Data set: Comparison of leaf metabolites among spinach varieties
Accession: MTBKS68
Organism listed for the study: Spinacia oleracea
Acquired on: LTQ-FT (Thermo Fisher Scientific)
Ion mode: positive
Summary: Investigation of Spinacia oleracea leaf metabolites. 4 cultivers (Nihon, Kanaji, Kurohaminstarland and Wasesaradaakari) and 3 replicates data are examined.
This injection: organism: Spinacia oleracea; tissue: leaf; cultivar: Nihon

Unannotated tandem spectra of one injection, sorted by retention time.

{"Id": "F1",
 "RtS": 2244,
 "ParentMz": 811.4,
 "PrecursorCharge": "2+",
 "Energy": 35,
 "peaks": [[308.1, 3], [666.2, 15], [667.0, 5], [680.2, 46], [680.9, 16], [722.9, 17], [723.9, 2], [727.7, 4], [728.4, 4], [736.7, 100], [737.4, 32], [780.4, 2], [788.5, 28], [793.6, 12], [794.4, 2], [801.9, 6], [994.4, 3], [995.4, 5], [1065.4, 3], [1066.5, 9], [1137.6, 2], [1164.5, 9], [1165.5, 19], [1166.6, 4], [1221.9, 4], [1222.6, 7], [1223.7, 3]]}

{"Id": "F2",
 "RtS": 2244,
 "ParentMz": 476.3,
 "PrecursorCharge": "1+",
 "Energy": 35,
 "peaks": [[243.2, 5], [261.3, 5], [335.3, 85], [415.3, 12], [458.1, 100]]}

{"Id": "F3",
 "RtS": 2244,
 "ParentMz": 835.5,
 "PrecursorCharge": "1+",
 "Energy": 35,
 "peaks": [[284.1, 6], [316.4, 9], [479.3, 8], [490.2, 9], [549.2, 11], [566.4, 6], [647.4, 5], [666.0, 10], [669.1, 10], [681.6, 7], [682.6, 35], [696.3, 61], [697.0, 17], [731.4, 7], [738.3, 5], [752.7, 49], [753.6, 30], [765.7, 5], [789.5, 15], [794.2, 32], [795.5, 14], [802.9, 100], [803.9, 20], [811.0, 8], [817.0, 5], [818.0, 18], [818.8, 12], [825.9, 5]]}

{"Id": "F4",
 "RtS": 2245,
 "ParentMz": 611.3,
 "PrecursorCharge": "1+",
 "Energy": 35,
 "peaks": [[174.3, 3], [175.3, 3], [195.2, 14], [196.2, 9], [197.3, 3], [236.2, 7], [237.3, 6], [365.3, 8], [366.3, 10], [367.2, 12], [368.1, 8], [369.3, 9], [370.3, 9], [397.2, 45], [398.2, 73], [399.2, 78], [436.4, 6], [437.1, 10], [438.1, 11], [448.3, 30], [449.2, 67], [450.2, 100], [562.3, 4], [578.2, 6], [579.3, 35], [582.0, 3], [593.2, 4], [594.1, 3]]}

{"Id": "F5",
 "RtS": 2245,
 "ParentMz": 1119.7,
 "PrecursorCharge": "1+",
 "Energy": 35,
 "peaks": [[794.6, 24], [841.2, 24], [885.4, 36], [957.2, 64], [990.8, 100], [1091.7, 71]]}

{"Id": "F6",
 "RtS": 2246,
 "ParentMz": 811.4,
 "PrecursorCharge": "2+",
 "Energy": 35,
 "peaks": [[308.1, 3], [538.4, 2], [666.3, 17], [671.0, 2], [680.2, 55], [681.0, 16], [722.7, 12], [723.6, 6], [727.7, 3], [728.6, 4], [736.7, 100], [737.4, 24], [788.4, 25], [793.0, 2], [793.7, 8], [994.4, 4], [995.5, 3], [1065.5, 5], [1066.4, 9], [1164.5, 8], [1165.5, 17], [1166.5, 6], [1221.6, 3], [1222.5, 8], [1223.7, 3], [1359.6, 3]]}

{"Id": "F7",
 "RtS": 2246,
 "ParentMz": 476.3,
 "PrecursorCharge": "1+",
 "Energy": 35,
 "peaks": [[243.2, 3], [261.3, 7], [335.2, 95], [415.2, 14], [458.1, 100]]}

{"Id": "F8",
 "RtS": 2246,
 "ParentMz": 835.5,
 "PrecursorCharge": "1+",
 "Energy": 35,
 "peaks": [[373.2, 8], [435.5, 6], [445.0, 4], [489.6, 4], [565.6, 8], [632.1, 5], [643.0, 5], [645.9, 5], [657.4, 4], [682.3, 14], [695.7, 22], [696.4, 15], [697.0, 16], [739.0, 5], [744.3, 5], [752.7, 73], [753.6, 24], [754.3, 5], [761.2, 6], [773.3, 6], [793.7, 10], [794.3, 45], [802.9, 100], [803.8, 19], [811.3, 13], [817.8, 30], [818.5, 6], [826.0, 6]]}

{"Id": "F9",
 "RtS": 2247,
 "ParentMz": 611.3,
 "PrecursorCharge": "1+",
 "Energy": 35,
 "peaks": [[174.5, 3], [195.2, 16], [196.3, 13], [197.2, 5], [236.2, 9], [237.3, 6], [336.2, 3], [349.4, 3], [365.2, 4], [366.2, 15], [367.2, 13], [368.2, 9], [369.2, 11], [370.2, 9], [397.2, 36], [398.2, 66], [399.2, 95], [406.3, 3], [436.3, 7], [437.1, 12], [438.2, 13], [448.2, 30], [449.2, 69], [450.3, 100], [578.2, 7], [579.3, 44], [593.3, 6], [594.3, 4]]}

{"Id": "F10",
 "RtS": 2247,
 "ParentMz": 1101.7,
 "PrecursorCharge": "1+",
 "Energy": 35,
 "peaks": [[357.1, 8], [372.9, 3], [391.2, 3], [485.3, 26], [486.2, 17], [487.1, 9], [504.3, 5], [505.1, 6], [514.2, 5], [536.2, 5], [537.0, 3], [607.4, 4], [608.4, 8], [620.4, 3], [632.1, 3], [647.3, 20], [648.4, 24], [665.2, 67], [666.3, 100], [746.4, 9], [860.4, 4], [874.5, 3], [892.4, 18], [893.4, 5], [971.5, 11], [989.5, 13], [1044.4, 30], [1084.5, 43]]}

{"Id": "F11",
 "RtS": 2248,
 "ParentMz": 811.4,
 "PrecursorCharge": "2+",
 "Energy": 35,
 "peaks": [[308.2, 4], [456.1, 2], [666.3, 12], [666.9, 4], [680.2, 41], [681.0, 13], [722.7, 12], [723.6, 5], [728.0, 4], [736.3, 9], [737.0, 100], [738.0, 4], [788.3, 14], [789.0, 6], [793.7, 13], [794.5, 2], [995.5, 4], [1065.4, 4], [1066.4, 5], [1164.5, 6], [1165.5, 16], [1166.6, 6], [1221.5, 3], [1222.5, 7], [1223.5, 2]]}

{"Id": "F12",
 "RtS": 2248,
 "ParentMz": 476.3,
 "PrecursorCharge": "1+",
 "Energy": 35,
 "peaks": [[243.3, 3], [261.3, 7], [304.4, 2], [335.2, 83], [415.2, 10], [458.1, 100]]}

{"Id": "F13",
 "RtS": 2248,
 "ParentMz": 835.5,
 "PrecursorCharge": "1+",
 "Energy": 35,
 "peaks": [[456.3, 5], [472.3, 7], [548.3, 20], [553.2, 8], [571.3, 11], [573.4, 7], [643.5, 8], [682.1, 16], [687.0, 10], [687.6, 8], [691.0, 10], [696.2, 31], [697.1, 17], [722.4, 7], [739.1, 14], [752.7, 56], [755.2, 6], [794.1, 30], [795.1, 11], [803.1, 100], [804.0, 16], [805.3, 5], [807.1, 5], [808.8, 5], [812.4, 10], [817.6, 24], [821.0, 9], [826.4, 7]]}

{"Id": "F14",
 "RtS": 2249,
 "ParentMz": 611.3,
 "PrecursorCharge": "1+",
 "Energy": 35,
 "peaks": [[195.0, 13], [196.1, 9], [197.2, 5], [224.1, 4], [236.2, 3], [237.3, 5], [337.4, 3], [365.2, 6], [366.3, 10], [367.2, 10], [368.3, 7], [369.1, 7], [370.1, 6], [397.2, 31], [398.2, 62], [399.2, 82], [435.2, 2], [436.2, 8], [437.1, 10], [438.1, 10], [448.2, 22], [449.2, 73], [450.1, 100], [562.3, 3], [578.4, 9], [579.3, 39], [593.3, 7], [594.4, 4]]}

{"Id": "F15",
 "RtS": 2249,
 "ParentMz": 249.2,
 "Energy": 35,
 "peaks": [[86.3, 46], [109.4, 7], [115.0, 39], [117.2, 22], [135.3, 10], [144.4, 4], [154.0, 4], [159.2, 4], [161.2, 6], [169.6, 5], [171.9, 7], [172.6, 35], [173.3, 100], [182.1, 5], [184.1, 6], [189.2, 10], [191.1, 4], [193.4, 7], [203.3, 7], [205.1, 4], [206.2, 6], [207.2, 8], [219.1, 4], [220.1, 13], [221.6, 6], [226.1, 6], [231.1, 35], [239.8, 14]]}

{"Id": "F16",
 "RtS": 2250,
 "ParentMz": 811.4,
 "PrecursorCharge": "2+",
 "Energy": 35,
 "peaks": [[666.2, 10], [666.9, 4], [671.7, 2], [680.2, 44], [680.9, 10], [722.9, 10], [728.0, 5], [736.9, 100], [737.9, 5], [788.5, 17], [793.6, 5], [802.0, 3], [1065.7, 5], [1066.5, 3], [1164.5, 8], [1165.5, 13], [1166.5, 4], [1222.6, 5], [1223.6, 2]]}

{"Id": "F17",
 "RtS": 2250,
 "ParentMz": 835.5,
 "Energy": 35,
 "peaks": [[277.1, 5], [308.5, 4], [317.2, 5], [437.4, 7], [548.2, 8], [596.4, 8], [598.8, 9], [661.2, 5], [682.0, 21], [687.5, 8], [696.3, 32], [697.5, 25], [710.2, 5], [730.8, 8], [738.6, 16], [751.4, 4], [752.8, 54], [753.5, 9], [786.0, 6], [794.2, 41], [794.8, 7], [803.0, 100], [803.8, 7], [808.5, 7], [811.6, 6], [812.4, 10], [817.7, 5], [822.3, 5]]}

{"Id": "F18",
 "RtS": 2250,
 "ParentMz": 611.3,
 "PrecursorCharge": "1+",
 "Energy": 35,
 "peaks": [[195.2, 13], [196.2, 10], [197.3, 3], [236.2, 7], [237.2, 6], [336.3, 3], [337.2, 4], [365.2, 6], [366.3, 14], [367.2, 8], [368.4, 4], [369.3, 8], [370.3, 7], [397.2, 34], [398.2, 72], [399.2, 91], [435.0, 3], [436.2, 8], [437.1, 9], [438.2, 10], [448.2, 25], [449.2, 73], [450.2, 100], [562.3, 3], [578.3, 10], [579.4, 44], [593.3, 4], [594.1, 4]]}

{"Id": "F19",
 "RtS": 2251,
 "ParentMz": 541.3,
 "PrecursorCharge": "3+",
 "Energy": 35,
 "peaks": [[482.0, 3], [491.3, 11], [497.7, 3], [509.6, 9], [525.8, 4], [582.8, 3], [679.8, 3], [680.4, 2], [736.5, 100], [737.4, 2]]}

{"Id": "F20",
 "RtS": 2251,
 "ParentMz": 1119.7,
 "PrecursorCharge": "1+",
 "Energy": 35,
 "peaks": [[746.5, 100], [763.3, 31], [893.3, 49], [1032.3, 34], [1087.6, 99]]}

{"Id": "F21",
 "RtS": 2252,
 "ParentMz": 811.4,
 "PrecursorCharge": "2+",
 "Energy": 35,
 "peaks": [[538.2, 3], [666.2, 14], [666.9, 8], [671.6, 3], [680.4, 66], [681.4, 3], [714.6, 2], [722.9, 19], [728.0, 5], [728.9, 3], [736.7, 100], [737.6, 31], [788.6, 31], [793.3, 6], [794.0, 8], [802.1, 3], [995.6, 4], [1065.4, 4], [1066.5, 9], [1067.6, 3], [1164.6, 9], [1165.5, 21], [1166.6, 6], [1221.6, 4], [1222.5, 8]]}

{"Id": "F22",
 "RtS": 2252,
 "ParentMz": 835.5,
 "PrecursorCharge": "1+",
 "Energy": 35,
 "peaks": [[278.1, 8], [408.4, 11], [456.2, 10], [473.3, 8], [548.1, 36], [548.8, 29], [567.4, 8], [614.6, 7], [628.5, 10], [669.3, 11], [682.4, 34], [683.6, 8], [687.9, 22], [696.2, 76], [706.7, 16], [715.8, 9], [751.2, 7], [752.7, 100], [753.6, 18], [794.1, 72], [794.9, 17], [802.9, 79], [803.7, 55], [804.3, 9], [817.5, 19], [818.1, 12], [820.9, 39], [826.4, 20]]}

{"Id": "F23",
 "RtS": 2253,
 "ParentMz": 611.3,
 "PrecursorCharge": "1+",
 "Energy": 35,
 "peaks": [[195.2, 12], [196.2, 8], [197.2, 6], [236.3, 4], [237.2, 5], [338.0, 3], [365.2, 7], [366.2, 7], [367.3, 7], [368.1, 5], [369.1, 7], [370.2, 9], [381.3, 3], [397.2, 37], [398.2, 70], [399.3, 89], [414.4, 3], [436.1, 7], [437.1, 8], [438.2, 14], [448.2, 24], [449.2, 68], [450.2, 100], [562.2, 3], [578.3, 7], [579.3, 41], [593.2, 6], [594.3, 5]]}

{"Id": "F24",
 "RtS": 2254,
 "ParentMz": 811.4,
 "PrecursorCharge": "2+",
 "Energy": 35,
 "peaks": [[666.2, 11], [666.9, 4], [680.2, 43], [680.9, 15], [722.9, 15], [728.0, 5], [736.9, 100], [737.9, 2], [788.5, 19], [793.7, 8], [994.3, 2], [995.5, 3], [1065.4, 4], [1066.4, 7], [1067.6, 3], [1164.6, 10], [1165.6, 16], [1166.5, 5], [1221.6, 3], [1222.5, 6], [1223.5, 3]]}

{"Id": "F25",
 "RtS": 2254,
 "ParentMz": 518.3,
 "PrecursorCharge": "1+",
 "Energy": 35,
 "peaks": [[184.1, 100], [500.3, 60]]}

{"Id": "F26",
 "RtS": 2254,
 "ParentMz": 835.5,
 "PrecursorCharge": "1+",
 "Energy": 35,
 "peaks": [[407.5, 9], [438.5, 7], [509.2, 9], [518.9, 10], [548.3, 32], [565.3, 10], [682.0, 7], [684.4, 11], [688.3, 12], [696.2, 65], [720.4, 10], [738.7, 8], [743.6, 7], [745.2, 19], [752.8, 100], [753.9, 24], [761.5, 9], [765.3, 7], [780.6, 21], [794.3, 39], [795.1, 14], [803.1, 99], [804.1, 28], [805.9, 7], [817.7, 20], [819.0, 10], [820.8, 11], [821.6, 25]]}

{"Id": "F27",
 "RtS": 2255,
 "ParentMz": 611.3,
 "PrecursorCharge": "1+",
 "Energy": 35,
 "peaks": [[195.0, 12], [196.1, 9], [197.2, 5], [236.2, 6], [237.3, 6], [238.2, 3], [335.3, 2], [338.2, 3], [365.2, 7], [366.2, 10], [367.2, 13], [368.2, 5], [369.1, 9], [370.2, 7], [381.1, 3], [397.3, 42], [398.2, 71], [399.2, 84], [436.1, 6], [437.1, 10], [438.2, 12], [448.2, 19], [449.2, 77], [450.1, 100], [578.1, 5], [579.3, 42], [593.3, 7], [594.4, 5]]}

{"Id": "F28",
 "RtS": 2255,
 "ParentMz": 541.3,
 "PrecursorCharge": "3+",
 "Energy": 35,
 "peaks": [[491.3, 11], [497.8, 4], [509.7, 11], [525.7, 5], [680.0, 8], [736.5, 100], [737.4, 2]]}

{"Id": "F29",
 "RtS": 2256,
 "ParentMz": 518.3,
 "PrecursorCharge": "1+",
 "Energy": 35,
 "peaks": [[184.2, 100], [500.3, 58]]}

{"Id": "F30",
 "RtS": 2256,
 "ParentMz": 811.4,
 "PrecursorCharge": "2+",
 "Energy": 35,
 "peaks": [[308.1, 2], [456.3, 2], [666.3, 17], [667.2, 2], [680.2, 46], [680.9, 17], [722.9, 17], [728.1, 4], [728.8, 3], [736.5, 29], [737.1, 100], [780.0, 2], [788.5, 19], [789.4, 2], [793.4, 8], [794.1, 6], [801.8, 3], [994.5, 3], [995.5, 2], [1065.4, 4], [1066.5, 7], [1067.4, 3], [1164.5, 8], [1165.5, 15], [1166.5, 7], [1221.8, 4], [1222.5, 10], [1223.6, 3]]}

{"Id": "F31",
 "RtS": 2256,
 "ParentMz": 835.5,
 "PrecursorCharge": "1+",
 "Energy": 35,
 "peaks": [[454.8, 4], [498.7, 6], [548.0, 8], [573.4, 5], [574.3, 7], [647.5, 4], [682.3, 9], [696.3, 39], [702.3, 6], [730.6, 5], [738.8, 8], [739.8, 7], [741.0, 4], [752.3, 16], [753.0, 56], [763.8, 9], [777.5, 6], [794.0, 38], [794.9, 27], [802.9, 100], [804.0, 20], [805.2, 11], [808.3, 4], [811.7, 7], [817.1, 7], [817.8, 10], [818.7, 6], [826.4, 5]]}

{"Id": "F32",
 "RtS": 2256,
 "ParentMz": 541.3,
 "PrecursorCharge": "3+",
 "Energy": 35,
 "peaks": [[491.4, 13], [498.0, 5], [509.7, 11], [525.7, 7], [679.7, 4], [680.4, 4], [736.5, 100], [737.4, 6]]}

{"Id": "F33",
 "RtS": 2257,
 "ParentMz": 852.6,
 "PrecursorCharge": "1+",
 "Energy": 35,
 "peaks": [[310.0, 18], [310.8, 33], [347.4, 24], [420.0, 63], [478.0, 86], [567.3, 93], [580.5, 38], [605.5, 74], [662.3, 52], [667.8, 17], [711.7, 25], [722.1, 29], [727.4, 79], [730.9, 23], [736.6, 100], [764.5, 95], [835.6, 79]]}

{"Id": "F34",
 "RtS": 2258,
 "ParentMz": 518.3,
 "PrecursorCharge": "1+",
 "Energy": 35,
 "peaks": [[184.1, 100], [500.3, 56]]}

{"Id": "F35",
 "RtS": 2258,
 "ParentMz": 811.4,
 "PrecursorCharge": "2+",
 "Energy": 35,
 "peaks": [[308.3, 4], [439.0, 2], [538.1, 2], [658.3, 3], [666.2, 15], [667.0, 6], [680.3, 68], [681.4, 4], [722.8, 17], [723.5, 5], [727.7, 5], [728.5, 4], [736.8, 100], [737.5, 32], [788.5, 21], [793.2, 5], [794.0, 8], [994.5, 2], [995.5, 5], [1065.5, 5], [1066.6, 8], [1164.5, 11], [1165.5, 19], [1166.4, 5], [1221.6, 3], [1222.5, 10], [1223.6, 3]]}

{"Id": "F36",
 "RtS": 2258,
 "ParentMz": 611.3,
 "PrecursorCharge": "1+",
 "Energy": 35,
 "peaks": [[174.2, 4], [195.1, 18], [196.1, 11], [197.2, 4], [236.3, 10], [237.3, 6], [238.2, 4], [338.1, 3], [365.2, 10], [366.3, 12], [367.3, 14], [368.2, 7], [369.1, 10], [370.2, 8], [397.2, 46], [398.3, 88], [399.2, 89], [435.1, 4], [436.2, 6], [437.2, 8], [438.2, 18], [448.3, 33], [449.3, 93], [450.2, 100], [578.8, 28], [579.5, 32], [593.4, 8], [594.3, 6]]}

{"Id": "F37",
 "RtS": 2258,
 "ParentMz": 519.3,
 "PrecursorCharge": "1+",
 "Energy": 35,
 "peaks": [[184.1, 100], [185.1, 22], [500.3, 11], [501.3, 59]]}

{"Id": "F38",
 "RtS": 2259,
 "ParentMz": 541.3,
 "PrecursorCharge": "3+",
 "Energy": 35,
 "peaks": [[491.3, 11], [497.9, 5], [509.7, 10], [525.7, 4], [582.7, 2], [626.3, 2], [680.1, 7], [736.5, 100]]}

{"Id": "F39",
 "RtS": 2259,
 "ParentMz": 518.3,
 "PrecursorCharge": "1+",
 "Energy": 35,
 "peaks": [[184.2, 100], [500.3, 52]]}

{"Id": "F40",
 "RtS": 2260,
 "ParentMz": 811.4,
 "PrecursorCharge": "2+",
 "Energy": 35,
 "peaks": [[538.2, 2], [666.3, 18], [667.0, 3], [671.6, 3], [680.3, 72], [681.4, 4], [722.9, 18], [728.1, 10], [736.8, 100], [737.4, 35], [788.5, 26], [793.3, 8], [793.9, 12], [802.0, 3], [994.6, 4], [995.4, 6], [1065.5, 6], [1066.5, 8], [1164.4, 10], [1165.5, 21], [1166.7, 6], [1221.9, 7], [1222.7, 7], [1223.6, 3]]}

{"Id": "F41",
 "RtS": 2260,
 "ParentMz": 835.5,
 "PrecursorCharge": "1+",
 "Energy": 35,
 "peaks": [[277.8, 11], [392.1, 11], [489.3, 10], [541.3, 11], [553.3, 21], [557.0, 8], [567.3, 8], [571.4, 11], [588.5, 12], [599.5, 10], [664.0, 16], [682.1, 17], [696.4, 56], [704.7, 8], [715.4, 10], [721.6, 13], [739.2, 23], [752.7, 100], [753.6, 16], [761.1, 7], [781.9, 16], [785.7, 10], [794.4, 57], [802.7, 90], [803.5, 22], [808.5, 19], [817.5, 46], [819.7, 10]]}

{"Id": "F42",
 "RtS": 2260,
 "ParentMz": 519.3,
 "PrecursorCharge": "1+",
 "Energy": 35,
 "peaks": [[184.1, 100], [185.1, 24], [500.3, 2], [501.3, 67]]}

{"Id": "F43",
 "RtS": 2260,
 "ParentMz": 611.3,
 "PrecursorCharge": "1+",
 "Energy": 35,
 "peaks": [[174.2, 4], [195.2, 17], [196.1, 8], [197.2, 4], [236.1, 6], [237.2, 5], [365.2, 5], [366.2, 11], [367.3, 10], [368.2, 7], [369.2, 8], [370.3, 9], [397.2, 37], [398.3, 63], [399.3, 78], [400.2, 2], [435.5, 5], [436.2, 6], [437.2, 12], [438.3, 12], [448.2, 23], [449.2, 71], [450.3, 100], [577.3, 2], [578.2, 8], [579.3, 46], [593.3, 8], [594.3, 3]]}

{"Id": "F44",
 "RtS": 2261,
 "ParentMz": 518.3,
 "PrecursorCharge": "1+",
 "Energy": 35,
 "peaks": [[184.1, 100], [500.4, 52]]}

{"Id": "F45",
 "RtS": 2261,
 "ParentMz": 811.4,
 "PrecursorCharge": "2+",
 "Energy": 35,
 "peaks": [[308.2, 4], [666.2, 18], [666.9, 6], [680.2, 60], [681.0, 16], [714.5, 2], [722.8, 13], [723.6, 5], [727.8, 4], [728.4, 3], [736.7, 100], [737.5, 29], [788.3, 17], [789.0, 5], [793.7, 11], [794.4, 3], [802.0, 3], [994.5, 2], [995.4, 3], [1065.5, 5], [1066.6, 8], [1164.6, 12], [1165.6, 17], [1166.6, 6], [1221.5, 4], [1222.6, 7], [1223.6, 4], [1359.5, 2]]}

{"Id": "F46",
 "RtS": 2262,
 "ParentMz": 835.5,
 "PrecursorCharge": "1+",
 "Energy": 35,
 "peaks": [[290.2, 6], [542.5, 8], [548.8, 33], [555.0, 7], [625.6, 5], [673.3, 17], [682.2, 10], [696.2, 52], [697.1, 11], [723.6, 6], [726.4, 11], [737.4, 5], [738.8, 9], [752.9, 42], [753.6, 37], [787.1, 12], [794.4, 19], [795.1, 10], [802.8, 100], [803.5, 42], [804.1, 17], [805.0, 9], [813.0, 7], [817.3, 11], [818.1, 22], [820.9, 12], [822.0, 9], [825.9, 7]]}

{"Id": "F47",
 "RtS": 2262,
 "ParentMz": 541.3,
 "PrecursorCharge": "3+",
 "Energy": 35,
 "peaks": [[491.4, 16], [497.6, 3], [509.7, 9], [525.5, 6], [680.0, 6], [736.5, 100], [737.3, 4]]}

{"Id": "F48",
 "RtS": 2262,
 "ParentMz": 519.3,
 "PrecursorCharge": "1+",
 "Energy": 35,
 "peaks": [[184.2, 100], [185.2, 21], [500.7, 4], [501.3, 58]]}

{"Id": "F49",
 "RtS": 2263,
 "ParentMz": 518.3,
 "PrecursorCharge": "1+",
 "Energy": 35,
 "peaks": [[184.1, 100], [500.3, 53]]}

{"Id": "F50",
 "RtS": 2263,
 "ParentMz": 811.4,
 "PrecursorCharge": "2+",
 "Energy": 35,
 "peaks": [[308.2, 2], [666.4, 15], [680.2, 41], [681.0, 13], [722.7, 12], [723.6, 5], [727.8, 5], [728.5, 5], [736.9, 100], [738.0, 7], [788.4, 22], [793.7, 7], [794.5, 2], [994.5, 2], [995.6, 5], [1065.4, 4], [1066.5, 7], [1164.5, 7], [1165.5, 16], [1166.5, 5], [1221.7, 3], [1222.6, 7]]}

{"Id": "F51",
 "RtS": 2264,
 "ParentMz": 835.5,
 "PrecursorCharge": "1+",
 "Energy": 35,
 "peaks": [[307.4, 3], [397.0, 3], [472.2, 6], [475.4, 4], [479.1, 6], [548.1, 5], [549.0, 10], [575.3, 12], [642.1, 3], [663.3, 4], [681.9, 14], [683.2, 13], [696.1, 44], [697.0, 13], [739.5, 5], [752.7, 30], [753.4, 21], [773.5, 3], [780.9, 12], [794.1, 54], [794.9, 5], [802.9, 100], [808.7, 13], [809.5, 3], [810.6, 4], [817.2, 16], [821.0, 3], [826.6, 3]]}
